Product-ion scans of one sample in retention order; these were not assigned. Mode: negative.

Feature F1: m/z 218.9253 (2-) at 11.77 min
M/Z	Intensity
60.9397	659
61.9873	1055
129.8664	1291
132.9895	1708
142.8970	638
143.8981	672
154.9921	1165
157.8846	754
158.8921	1616
159.8932	1191
160.8416	10000
170.9877	2516
174.9896	5375
175.0358	1159
178.9927	2792
184.8765	836
186.8880	634
190.9927	1586
198.9826	2575
198.9991	3322
199.0173	679
201.8350	2396

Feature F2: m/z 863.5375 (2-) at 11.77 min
M/Z	Intensity
152.1004	2659
218.1559	10000
322.1261	2431
367.0159	2414
435.0203	5883
580.0523	2975
650.0559	2916
682.0549	2678

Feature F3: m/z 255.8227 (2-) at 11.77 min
M/Z	Intensity
219.8456	10000

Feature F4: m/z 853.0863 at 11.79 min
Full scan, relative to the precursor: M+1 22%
M/Z	Intensity
61.9872	2134
89.0235	3398
213.0138	3257
291.8187	1868
422.0649	1855
423.1416	2245
853.0948	10000

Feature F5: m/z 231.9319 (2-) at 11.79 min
M/Z	Intensity
60.9351	728
60.9381	686
84.9376	1946
85.9457	623
99.9249	9199
100.9326	3394
113.9407	1284
115.9199	5947
116.9278	4380
127.8697	4219
129.9357	3137
141.9353	850
142.9436	3315
143.9515	4500
144.9229	2808
147.9465	1022
157.9309	1646
159.8595	933
175.9416	10000
186.9342	4746
187.9418	6074
218.9245	991

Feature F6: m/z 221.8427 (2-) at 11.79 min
M/Z	Intensity
60.9345	79
60.9377	65
99.9249	56
118.8985	61
121.0287	74
154.9916	116
160.8854	94
161.8933	148
162.8386	1781
176.8368	332
177.0344	74
177.9125	56
184.8766	71
186.8727	86
202.8873	57
203.8319	216
204.8833	156
219.8447	58
221.8426	10000
239.8529	64

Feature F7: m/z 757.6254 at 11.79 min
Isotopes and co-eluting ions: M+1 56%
M/Z	Intensity
60.9321	507
78.9581	10000
142.1615	374
168.0426	7031
281.2478	418
702.0831	546
757.6256	3379

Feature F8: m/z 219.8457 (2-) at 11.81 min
M/Z	Intensity
60.9348	53
60.9381	50
129.8665	170
143.8982	71
159.8940	142
160.8417	1140
160.8921	51
184.8755	132
201.8349	259
201.8820	115
202.8876	173
219.8456	10000

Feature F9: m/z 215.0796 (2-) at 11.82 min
M/Z	Intensity
60.9352	537
60.9382	316
99.9249	323
116.9948	438
122.8933	434
125.8725	10000
126.8799	531
128.9951	732
146.5673	307
153.1286	477
157.8625	2703
159.0426	554
166.9923	2054
170.8700	488
182.8593	3284
194.9875	3372
195.0061	624
197.1178	804

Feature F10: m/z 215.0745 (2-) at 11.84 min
M/Z	Intensity
60.9345	414
60.9378	508
116.9953	675
122.8931	626
125.8726	10000
126.8808	917
128.9952	845
144.9906	306
153.1283	388
157.8625	3115
159.0421	497
166.9924	1769
170.8719	370
175.0006	340
182.8600	3235
194.9877	3142
195.0064	595
197.1189	366
215.0712	532

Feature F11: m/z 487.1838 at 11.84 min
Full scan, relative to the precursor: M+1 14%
M/Z	Intensity
60.9392	776
73.0398	6699
85.0397	598
86.9875	342
173.0583	823
215.0284	4585
215.0540	1011
245.9331	340
248.9588	321
259.1070	10000
301.1182	397
447.0058	442
487.1850	6289

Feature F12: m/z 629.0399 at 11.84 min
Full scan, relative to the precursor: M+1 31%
M/Z	Intensity
60.9376	326
60.9411	365
107.1345	177
120.9849	184
162.8368	172
191.8468	163
195.1741	176
214.9637	277
214.9928	359
215.0258	1630
215.0600	396
235.2495	173
396.0408	188
609.0269	196
629.0396	10000

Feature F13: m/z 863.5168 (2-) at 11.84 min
M/Z	Intensity
301.6595	9551
367.0170	7579
435.0194	10000
580.0545	4408
629.0429	4309
650.0441	4694
702.7004	5306

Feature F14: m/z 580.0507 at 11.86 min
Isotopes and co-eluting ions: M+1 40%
M/Z	Intensity
60.9363	169
63.9392	88
187.9114	86
347.0222	91
367.0357	909
491.0485	100
548.1721	91
559.0377	193
560.0461	136
580.0502	10000

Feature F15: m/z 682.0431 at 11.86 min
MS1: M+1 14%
M/Z	Intensity
83.0494	990
108.9317	342
143.0112	1761
147.9379	510
213.0143	3564
218.1107	2340
229.0108	1000
239.0122	789
453.0337	10000
650.0447	862
678.7368	429
682.0430	5322

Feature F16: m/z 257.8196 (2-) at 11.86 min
M/Z	Intensity
219.8455	4546
221.8425	10000

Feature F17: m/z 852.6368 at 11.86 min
M/Z	Intensity
71.0134	1234
89.0234	3271
119.0344	1003
141.0287	940
211.1540	1140
215.7638	10000
425.2036	1189
501.4934	1123

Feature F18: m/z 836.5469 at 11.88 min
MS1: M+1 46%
M/Z	Intensity
60.9356	533
60.9386	563
61.9235	323
61.9873	683
78.9581	3540
96.9682	580
152.9952	5581
160.8418	486
247.0746	413
277.0443	326
279.7986	350
283.2647	10000
284.2693	815
329.2500	911
376.1441	385
419.2578	1671
437.2680	719
635.7214	389
702.2430	794

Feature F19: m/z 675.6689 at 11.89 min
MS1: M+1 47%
M/Z	Intensity
52.1615	357
54.3802	357
56.5797	340
60.6434	600
63.1436	356
117.0872	374
126.7904	320
150.2437	299
217.4939	2224
670.8835	395
675.6665	10000

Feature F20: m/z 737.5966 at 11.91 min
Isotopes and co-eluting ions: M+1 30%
M/Z	Intensity
60.9335	1307
97.0651	939
111.0809	1012
125.0965	10000
136.0240	638
187.0973	3367
243.1252	1702
255.2336	7583
261.1355	1102
405.9868	741
499.3659	1433
702.0870	748

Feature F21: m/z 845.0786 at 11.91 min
M/Z	Intensity
60.9341	9263
70.0902	4109
78.9580	7534
205.8746	4468
216.8741	4565
248.1298	4883
300.7717	4465
636.2243	4814
702.1434	9370
845.0713	10000

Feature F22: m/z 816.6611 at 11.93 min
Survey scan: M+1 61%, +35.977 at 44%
M/Z	Intensity
59.0128	10000
60.9404	2433
71.0130	2905
77.0820	1047
89.0235	8154
90.9875	1054
101.0234	2766
112.0807	1008
113.0232	2625
119.0338	1819
183.0740	1250
257.2609	1035
301.7058	1649
410.3647	4175
701.4826	1846

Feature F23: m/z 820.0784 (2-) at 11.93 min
M/Z	Intensity
159.3117	120
190.3545	140
206.4559	136
209.6782	112
269.2469	174
273.4067	130
281.2480	206
282.2494	141
311.2931	174
329.2469	312
701.2632	263
820.0764	10000

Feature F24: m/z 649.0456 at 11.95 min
M/Z	Intensity
70.0158	128
213.0140	213
327.0048	150
347.0119	325
367.0161	161
387.0235	309
387.8453	133
435.0224	2253
435.0860	248
580.0510	372
629.0388	310
649.0460	10000

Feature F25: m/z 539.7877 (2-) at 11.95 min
M/Z	Intensity
53.9814	2505
60.9381	5591
76.8857	2637
76.8919	2319
102.9482	3815
103.9194	2130
118.9425	2547
128.8246	2300
146.9383	10000
174.8788	4272
187.9415	4995
190.9280	4106
208.4349	2836
218.8691	3077
225.8106	2559
235.9254	2443
236.8799	3990
280.8700	3536
301.6600	6868
432.0410	2521
473.5894	2436

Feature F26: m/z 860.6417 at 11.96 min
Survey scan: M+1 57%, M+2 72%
M/Z	Intensity
121.9139	1304
218.1292	1487
218.1498	8081
255.2326	10000
281.2504	1493
283.2669	1823
337.3125	4438
345.9918	1288
789.2441	1359

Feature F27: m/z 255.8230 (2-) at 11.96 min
M/Z	Intensity
219.8455	10000

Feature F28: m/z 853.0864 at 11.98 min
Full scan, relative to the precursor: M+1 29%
M/Z	Intensity
113.9045	1086
204.8570	1206
213.0141	1296
234.9489	1271
279.9110	1292
393.9646	1151
628.4199	1322
853.0864	10000

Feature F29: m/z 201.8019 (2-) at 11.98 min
M/Z	Intensity
159.8932	2791
164.8356	10000
166.8327	3062
201.8019	8379
219.8457	364

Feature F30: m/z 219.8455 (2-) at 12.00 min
M/Z	Intensity
129.8664	151
143.8982	93
158.8859	68
159.8937	125
160.8416	1273
161.8567	52
184.8760	108
201.8343	123
201.8787	90
202.8870	184
219.8455	10000

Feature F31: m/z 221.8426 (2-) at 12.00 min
M/Z	Intensity
60.9371	112
99.9247	54
118.8989	69
121.0286	98
145.8983	100
154.9922	96
161.8933	99
162.8386	1730
176.8366	372
177.0330	86
184.8763	77
186.8731	99
189.8888	59
202.8873	79
203.8327	235
204.8837	86
221.8425	10000

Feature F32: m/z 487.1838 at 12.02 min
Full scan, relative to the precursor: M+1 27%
M/Z	Intensity
58.0287	373
60.9352	562
73.0398	6934
85.0397	643
159.9889	373
173.0573	1041
216.9431	370
259.1069	10000
406.9955	362
426.9882	530
450.8613	374
487.1832	5332

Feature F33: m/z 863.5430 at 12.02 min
M/Z	Intensity
60.9359	8717
130.9078	3292
143.1418	3614
213.0150	10000
305.0067	3145
417.0439	3560
702.3561	5587

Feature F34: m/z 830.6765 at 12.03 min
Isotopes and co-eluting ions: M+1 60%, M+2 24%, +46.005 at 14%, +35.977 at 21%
M/Z	Intensity
59.0128	10000
60.9370	3413
71.0128	3818
78.9578	1368
89.0234	8633
101.0234	3413
113.0237	1924
119.0338	2190
309.3167	2668
410.3657	4038
469.1622	1357
650.8664	1376
702.1589	2251

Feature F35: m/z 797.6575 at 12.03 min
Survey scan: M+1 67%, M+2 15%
M/Z	Intensity
60.9338	645
78.9581	10000
86.8918	371
168.0428	6987
281.2490	390
601.9750	327
702.2849	626
797.6566	2549

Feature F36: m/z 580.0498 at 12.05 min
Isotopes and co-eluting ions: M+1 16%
M/Z	Intensity
60.9356	176
62.9076	70
79.0400	76
121.0121	84
367.0355	943
471.0196	82
491.0457	104
559.0354	133
560.0479	167
580.0502	10000

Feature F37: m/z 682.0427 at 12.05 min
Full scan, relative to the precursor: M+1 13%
M/Z	Intensity
60.9367	844
67.0810	358
83.0489	547
92.9944	483
143.0109	1743
213.0150	3982
453.0335	10000
650.0530	1089
682.0437	4380

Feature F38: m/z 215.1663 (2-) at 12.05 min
M/Z	Intensity
60.5823	359
116.9953	551
122.8938	493
125.8724	10000
126.8804	847
128.9953	930
153.1279	789
157.8624	2847
159.0428	747
166.9923	1860
167.0087	377
170.8702	422
175.0012	356
182.8602	2454
186.9996	305
194.9875	3003
195.0071	764
197.1185	334
215.1651	435
219.0994	1012

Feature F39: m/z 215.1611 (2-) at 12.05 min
M/Z	Intensity
61.9872	338
99.9252	343
122.8940	371
125.8725	10000
126.8803	693
128.9955	767
153.1281	430
157.8623	2605
159.0429	542
164.9954	331
166.9923	1519
167.0081	402
170.8699	392
171.1032	397
182.8596	2676
194.9878	3201
195.0063	575
197.1183	526
219.0786	1012

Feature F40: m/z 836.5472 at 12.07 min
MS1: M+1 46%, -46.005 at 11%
M/Z	Intensity
60.9352	768
60.9386	833
78.9582	2686
96.9685	530
134.8582	381
152.9953	4617
255.2346	886
256.2380	757
283.2650	10000
284.2694	936
329.2505	958
390.7827	490
419.2586	1818
437.2727	568
516.1682	421
540.7260	442
687.8857	475
701.6817	541

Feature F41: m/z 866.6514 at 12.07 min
M/Z	Intensity
60.9412	2974
71.0128	1490
72.0003	997
79.8737	1053
89.0235	3069
101.0233	1261
187.8532	969
215.0248	10000
215.0515	6597
256.8478	1075
301.7044	2157
349.2761	2654
379.1619	988
410.3651	1560
431.4359	903
832.9791	1132

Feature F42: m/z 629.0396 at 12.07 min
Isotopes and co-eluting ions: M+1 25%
M/Z	Intensity
50.0690	174
60.9384	605
271.0860	165
280.9725	174
609.0280	235
629.0398	10000

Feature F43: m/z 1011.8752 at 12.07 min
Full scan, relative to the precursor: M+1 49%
M/Z	Intensity
118.6274	2720
301.7052	10000
702.9661	5317
727.7858	3296

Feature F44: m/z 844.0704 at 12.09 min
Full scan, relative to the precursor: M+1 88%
M/Z	Intensity
60.9355	10000
60.9386	5620
105.0493	5303
180.9596	5371
183.8294	5020
185.8484	4915
257.0023	5337
264.2164	5098
386.3166	5894

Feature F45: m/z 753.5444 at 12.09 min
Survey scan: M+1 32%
M/Z	Intensity
54.9447	674
60.9358	1488
60.9389	850
78.9580	2656
152.9949	3689
155.9845	803
241.2173	10000
288.2929	2961
377.2110	1942
395.2250	824
515.2744	786
677.7697	731
702.4422	1750

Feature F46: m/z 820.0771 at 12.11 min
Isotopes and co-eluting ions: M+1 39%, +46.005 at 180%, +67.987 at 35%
M/Z	Intensity
60.9364	3452
78.9580	2881
301.7049	3923
702.5414	2443
820.0770	10000

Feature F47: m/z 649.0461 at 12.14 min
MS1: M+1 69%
M/Z	Intensity
50.0217	128
60.9358	240
75.0595	144
213.0163	256
240.7298	119
299.3712	140
301.7038	403
347.0134	345
387.0261	174
435.0229	2147
538.5709	142
580.0518	193
596.8614	132
629.0377	289
644.2941	144
649.0461	10000

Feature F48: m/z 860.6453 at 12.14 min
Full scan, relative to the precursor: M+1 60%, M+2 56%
M/Z	Intensity
70.8845	1567
78.9579	2656
88.9176	1667
146.0784	1721
168.0411	1686
196.9572	1647
218.1528	10000
281.2496	3479
309.2845	2466
311.2959	1927
456.0141	2068
491.5019	1658

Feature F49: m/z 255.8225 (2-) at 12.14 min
M/Z	Intensity
112.9849	304
215.9607	336
219.8455	10000

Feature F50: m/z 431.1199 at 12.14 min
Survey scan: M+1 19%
M/Z	Intensity
57.0084	451
60.9358	641
60.9388	409
143.0496	354
162.8386	468
171.0559	443
173.0579	3982
187.0983	399
195.0486	321
199.0373	6147
231.0103	342
231.0750	10000
297.8862	323
350.9893	640
370.9950	396
390.9928	1029
411.0042	1735
431.1177	1643

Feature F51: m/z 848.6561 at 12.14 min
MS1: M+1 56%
M/Z	Intensity
60.9324	1649
61.9873	10000
78.9579	1074
105.1123	606
140.9444	605
152.9960	783
168.0425	735
220.0780	610
297.2797	684
701.7925	1033

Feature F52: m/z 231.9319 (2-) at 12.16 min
M/Z	Intensity
60.9363	830
84.9377	1960
85.9453	539
99.9249	8716
100.9326	3027
113.9405	779
115.9200	6055
116.9277	5366
127.8694	3586
129.9359	3110
141.9362	495
142.9435	3037
143.9514	4543
144.9227	2455
147.9462	1445
157.9307	980
159.8597	887
160.0450	660
175.9415	10000
186.9342	4326
187.9417	6064
218.9244	1187

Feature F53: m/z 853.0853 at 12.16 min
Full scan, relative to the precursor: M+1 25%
M/Z	Intensity
60.9370	4324
99.0401	1755
114.0967	1608
213.0130	1719
279.2338	2179
467.1503	1708
701.4075	3848
733.3597	1600
753.2690	1757
853.0875	10000

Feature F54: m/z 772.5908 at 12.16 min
M/Z	Intensity
78.9581	10000
168.0426	6865
169.0466	614
255.2335	366
281.2487	331
283.2630	587
309.2812	1274

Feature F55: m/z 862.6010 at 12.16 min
M/Z	Intensity
213.0135	10000
298.1973	4912

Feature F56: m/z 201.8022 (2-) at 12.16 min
M/Z	Intensity
141.8677	342
159.8933	2891
164.8357	10000
166.8328	3203
201.8019	8281
219.8456	326

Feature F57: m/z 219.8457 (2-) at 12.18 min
M/Z	Intensity
60.9358	57
129.8663	168
143.8986	87
159.8936	171
160.8416	1268
161.8569	51
184.8764	115
201.8350	198
201.8793	89
202.8864	154
219.8456	10000

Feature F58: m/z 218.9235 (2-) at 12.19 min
M/Z	Intensity
60.9356	1083
61.9874	1126
129.8665	922
132.9899	1887
142.8974	1334
142.9925	850
154.9919	892
157.8857	995
158.8920	1925
159.8937	1285
160.8417	10000
170.9878	2752
172.8837	892
174.9893	5542
175.0379	1541
178.9936	3554
184.8765	898
190.9921	2390
198.9806	3633
199.0005	3512
201.8345	2381
202.8871	855

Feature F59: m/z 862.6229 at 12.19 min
M/Z	Intensity
60.9353	10000
60.9384	4112
97.0763	4445
213.0159	5637
259.0516	4453
701.8023	8097

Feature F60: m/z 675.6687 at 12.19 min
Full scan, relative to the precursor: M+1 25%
M/Z	Intensity
60.9328	2084
335.7976	858
467.8476	888
675.6686	10000

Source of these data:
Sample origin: Danio rerio
Mass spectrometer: Thermo Q Exactive HF-X Orbitrap
Study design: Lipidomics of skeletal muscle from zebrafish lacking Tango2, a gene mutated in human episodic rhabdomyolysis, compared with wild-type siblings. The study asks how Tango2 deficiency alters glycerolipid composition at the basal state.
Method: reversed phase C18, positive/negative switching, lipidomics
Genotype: tango2 mutant
Time: 4 weeks
Material: muscle
Run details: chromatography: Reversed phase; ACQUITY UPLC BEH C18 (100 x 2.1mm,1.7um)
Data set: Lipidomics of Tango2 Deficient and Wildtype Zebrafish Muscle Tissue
